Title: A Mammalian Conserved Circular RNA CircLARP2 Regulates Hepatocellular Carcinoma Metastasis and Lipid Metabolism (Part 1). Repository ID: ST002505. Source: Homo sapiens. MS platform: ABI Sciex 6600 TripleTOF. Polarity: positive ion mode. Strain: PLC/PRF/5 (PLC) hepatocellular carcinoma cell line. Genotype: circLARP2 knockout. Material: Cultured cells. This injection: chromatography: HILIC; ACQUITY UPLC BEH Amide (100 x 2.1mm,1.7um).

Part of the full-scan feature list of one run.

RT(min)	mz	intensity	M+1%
9.32	171.148	3.4e3	-
9.32	83.060	2.7e3	-
9.32	303.186	2.2e3	-
9.32	232.166	6.9e3	-
9.33	158.090	2.4e3	-
9.34	189.133	2.2e3	-
9.34	111.091	3.4e3	-
9.34	303.182	2.8e3	-
9.35	264.050	2.3e3	-
9.35	685.278	1.1e4	-
9.35	368.143	3.4e3	-
9.35	296.114	3.3e3	-
9.35	223.075	2.8e3	-
9.35	242.643	2.3e3	-
9.36	130.087	4.6e3	10
9.36	189.178	2.2e3	-
9.36	146.982	2.1e3	-
9.36	405.007	2.1e3	-
9.36	686.283	3.0e3	-
9.37	279.157	2.3e3	21
9.37	189.178	2.2e3	-
9.37	400.144	1.6e4	-
9.37	401.141	5.1e3	25
9.37	349.242	3.7e3	-
9.37	158.093	2.4e3	-
9.39	205.085	3.6e3	-
9.39	389.115	2.4e3	-
9.39	389.119	2.9e3	-
9.40	303.182	2.8e3	-
9.40	338.337	2.2e3	-
9.42	205.154	4.8e3	15
9.42	258.110	3.2e3	17
9.42	389.125	2.5e3	-
9.42	118.085	2.1e3	-
9.43	189.158	2.4e3	-
9.43	72.080	8.4e3	-
9.43	130.085	4.8e3	-
9.43	158.091	3.9e3	-
9.45	183.506	2.6e3	-
9.45	111.053	2.1e3	-
9.46	149.025	3.8e3	-
9.46	279.154	2.1e3	-
9.46	147.111	3.5e3	-
9.47	194.116	2.5e3	-
9.47	401.138	4.2e3	-
9.47	171.149	3.2e3	-
9.47	242.643	2.7e3	-
9.47	176.121	7.3e3	-
9.48	298.186	4.8e3	-
9.49	189.161	2.6e3	-
9.49	188.175	1.5e4	-
9.49	368.140	3.0e3	-
9.50	401.143	4.7e3	19
9.51	158.164	2.3e3	-
9.52	186.075	4.3e3	-
9.52	223.072	2.8e3	10
9.52	368.139	2.3e3	-
9.52	264.049	2.2e3	-
9.53	157.079	2.8e3	-
9.54	427.103	2.9e3	-
9.54	205.083	2.3e3	-
9.54	303.184	2.6e3	-
9.54	348.068	2.3e3	-
9.54	389.120	2.1e3	19
9.55	263.050	4.1e3	-
9.55	296.116	3.1e3	-
9.55	116.070	2.7e3	-
9.55	157.061	4.1e3	-
9.55	123.055	2.8e3	-
9.56	427.099	3.0e3	23
9.56	171.149	2.9e3	12
9.56	249.052	2.7e3	-
9.57	176.122	5.9e3	-
9.57	686.276	2.3e3	-
9.58	355.152	5.1e3	-
9.58	183.509	2.3e3	-
9.59	223.072	2.3e3	-
9.72	111.091	3.7e3	-
9.74	622.025	3.9e3	18
9.79	246.241	2.1e3	-
10.41	207.123	2.8e3	-
10.48	274.273	9.0e3	19
10.64	321.314	2.1e3	-
11.49	130.064	4.2e3	-
